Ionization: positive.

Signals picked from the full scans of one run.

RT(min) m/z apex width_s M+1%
4.43 178.990 5.0e1 26 -
4.43 383.840 3.9e1 9 -
4.47 160.075 8.9e1 3 -
4.48 140.991 1.0e2 6 -
4.48 741.228 6.5e1 3 -
4.49 225.146 1.2e2 4 -
4.49 140.995 9.6e1 12 -
4.49 147.935 7.8e1 31 -
4.49 489.119 6.6e1 3 26
4.50 181.121 6.1e1 4 -
4.54 342.209 1.1e2 4 -
4.54 528.059 7.7e1 4 -
4.54 163.132 7.7e1 2 -
4.54 381.102 7.2e1 3 -
4.55 571.088 1.4e2 4 -
4.55 681.095 1.1e2 4 -
4.55 363.137 9.9e1 3 -
4.55 717.146 9.6e1 3 36
4.55 674.111 5.9e1 3 -
4.55 632.082 5.8e1 4 -
4.55 186.953 4.9e1 6 -
4.56 571.079 1.1e2 5 -
4.56 287.053 6.6e1 4 -
4.56 573.075 6.2e1 4 46
4.57 186.979 8.1e1 4 -
4.59 140.952 9.3e1 24 -
4.60 503.189 9.3e1 4 -
4.60 140.995 8.2e1 7 -
4.60 182.965 5.5e1 4 -
4.61 130.967 5.0e1 20 -
4.63 219.101 1.2e2 4 -
4.65 783.314 1.0e2 6 45
4.68 130.066 4.4e1 4 -
4.68 306.093 5.5e1 3 -
4.71 344.988 5.5e1 3 -
4.72 305.973 6.7e1 2 -
4.74 140.995 8.1e1 3 -
4.74 186.982 6.3e1 4 -
4.74 356.110 4.5e1 4 -
4.74 563.069 1.2e2 3 -
4.74 373.124 7.4e1 3 -
4.74 325.106 6.9e1 6 -
4.74 565.068 5.0e1 3 -
4.74 130.967 4.7e1 6 -
4.74 189.125 4.1e1 3 -
4.75 489.136 5.2e1 3 -
4.75 114.961 4.8e1 6 -
4.79 405.068 7.0e1 3 -
4.79 178.992 4.9e1 5 -
4.79 451.108 4.6e1 4 -
4.79 114.958 4.5e1 4 -
4.81 905.141 1.1e2 4 -
4.81 512.201 6.4e1 3 -
4.81 177.053 6.2e1 39 -
4.81 417.966 4.4e1 4 -
4.82 715.023 1.4e2 2 -
4.82 465.050 1.3e2 4 -
4.82 904.138 1.0e2 3 -
4.82 415.976 9.0e1 5 -
4.82 147.936 7.0e1 13 -
4.82 717.023 6.4e1 4 -
4.82 604.070 6.3e1 4 -
4.82 1106.152 6.2e1 4 -
4.82 387.035 4.3e1 4 -
4.83 527.100 1.4e2 3 -
4.83 698.190 1.4e2 3 -
4.83 743.083 1.4e2 3 47
4.83 789.119 1.3e2 3 -
4.83 766.103 1.2e2 5 -
4.83 663.113 1.2e2 3 64
4.83 1145.210 1.1e2 3 -
4.83 208.286 8.9e1 4 -
4.83 1203.071 8.2e1 3 66
4.83 700.136 8.0e1 4 56
4.83 441.028 7.7e1 6 -
4.83 906.129 6.0e1 4 -
4.83 1049.186 5.3e1 3 -
4.83 1543.135 4.7e1 4 -
4.83 442.024 4.7e1 6 -
4.83 559.081 4.2e1 4 -
4.84 1074.160 1.6e2 4 -
4.84 748.093 1.6e2 4 55
4.84 679.146 1.5e2 3 -
4.84 776.091 1.5e2 3 -
4.84 357.075 1.5e2 3 -
4.84 364.069 1.4e2 4 -
4.84 356.071 1.4e2 3 -
4.84 1061.137 1.3e2 3 -
4.84 633.104 1.3e2 3 -
4.84 1473.173 1.1e2 2 67
4.84 806.125 1.1e2 4 -
4.84 605.053 1.1e2 4 -
4.84 517.131 1.0e2 3 -
4.84 733.092 1.0e2 3 -
4.84 1083.175 9.5e1 3 -
4.84 790.110 8.4e1 2 -
4.84 696.150 8.1e1 3 -
4.84 623.074 8.0e1 3 -
4.84 545.124 7.8e1 2 -
4.84 1088.168 7.5e1 3 -
4.84 513.095 7.5e1 3 -
4.84 1063.128 7.4e1 3 51
4.84 619.077 7.1e1 3 -
4.84 147.044 6.9e1 4 -
4.84 415.014 6.8e1 6 -
4.84 1045.198 6.0e1 3 -
4.84 369.009 5.7e1 5 -
4.84 1477.169 5.1e1 3 -
4.84 412.010 4.9e1 4 -
4.84 1134.090 4.9e1 3 -
4.84 1472.163 4.6e1 2 -
4.84 1085.199 4.5e1 3 -
4.84 1137.068 4.5e1 7 -
4.84 391.062 4.2e1 3 -
4.84 229.972 4.1e1 4 -
4.85 601.054 1.1e2 3 -
4.85 383.110 9.8e1 3 -
4.85 861.017 7.4e1 3 -
4.85 223.062 6.6e1 7 -
4.85 777.082 6.5e1 4 -
4.85 1153.094 4.8e1 3 -
4.85 839.158 4.7e1 4 -
4.85 356.012 4.4e1 4 -
4.85 477.038 8.8e1 4 -
4.85 327.065 7.1e1 8 -
4.85 999.007 5.1e1 7 -
4.86 315.130 1.0e2 3 -
4.86 765.155 9.5e1 3 -
4.86 400.013 5.0e1 4 -
4.86 251.184 4.2e1 7 -
4.86 169.974 4.1e1 5 -
4.87 469.177 1.1e2 3 -
4.87 761.164 7.4e1 4 -
4.88 186.970 7.5e1 6 -
4.90 233.971 1.6e2 9 -
4.90 561.159 1.2e2 2 -
4.90 229.975 4.3e1 9 -
4.90 562.156 4.2e1 3 -
4.90 209.069 1.1e2 5 -
4.90 793.010 9.5e1 5 -
4.90 866.971 9.2e1 4 -
4.90 723.061 8.8e1 4 -
4.90 869.193 8.4e1 3 -
4.90 773.069 7.4e1 5 -
4.90 654.955 6.0e1 6 -
4.90 776.070 4.8e1 3 -
4.91 325.053 1.6e2 3 -
4.91 861.985 1.6e2 4 -
4.91 207.982 1.6e2 4 -
4.91 533.021 1.6e2 4 -
4.91 743.076 1.6e2 5 -
4.91 862.965 1.5e2 4 70
4.91 355.062 1.5e2 3 -
4.91 733.087 1.4e2 2 -
4.91 931.181 1.3e2 3 51
4.91 722.062 1.2e2 4 -
4.91 208.396 1.1e2 4 -
4.91 437.015 1.0e2 4 -
4.91 698.192 9.6e1 3 -
4.91 468.961 9.1e1 3 -
4.91 858.965 9.0e1 4 -
4.91 372.121 7.9e1 4 -
4.91 305.027 7.5e1 3 -
4.91 1131.089 7.3e1 3 108
4.91 795.002 7.0e1 4 -
4.91 724.059 6.6e1 3 -
4.91 785.069 6.3e1 3 -
4.91 806.046 5.7e1 4 -
4.91 402.999 5.7e1 4 -
4.91 462.964 5.6e1 3 -
4.91 744.090 5.1e1 5 -
4.91 524.020 5.0e1 5 -
4.91 534.016 4.9e1 3 -
4.91 486.974 4.7e1 3 -
4.91 1137.088 4.6e1 4 -
4.91 728.088 4.4e1 3 -
4.91 470.966 3.8e1 3 -
4.92 431.026 1.3e2 4 -
4.92 1133.084 1.0e2 4 82
4.92 751.065 8.0e1 3 -
4.92 466.957 7.8e1 4 -
4.92 342.088 6.8e1 4 -
4.92 465.967 6.6e1 3 -
4.92 865.985 6.5e1 5 -
4.92 1130.097 6.3e1 8 -
4.92 753.081 6.0e1 9 -
4.92 390.004 4.6e1 6 -
4.94 746.112 8.8e1 5 -
4.94 572.035 5.9e1 4 -
4.94 180.032 5.6e1 4 -
4.94 119.052 4.3e1 3 -
4.95 279.958 9.1e1 3 -
4.95 161.954 5.4e1 4 -
4.95 191.079 5.4e1 2 -
4.96 615.115 4.8e1 5 -
4.96 209.154 4.1e1 5 -
4.98 539.233 4.3e1 4 -
4.99 140.993 9.9e1 15 -
5.00 341.133 9.3e1 4 -
5.00 539.224 4.7e1 9 -
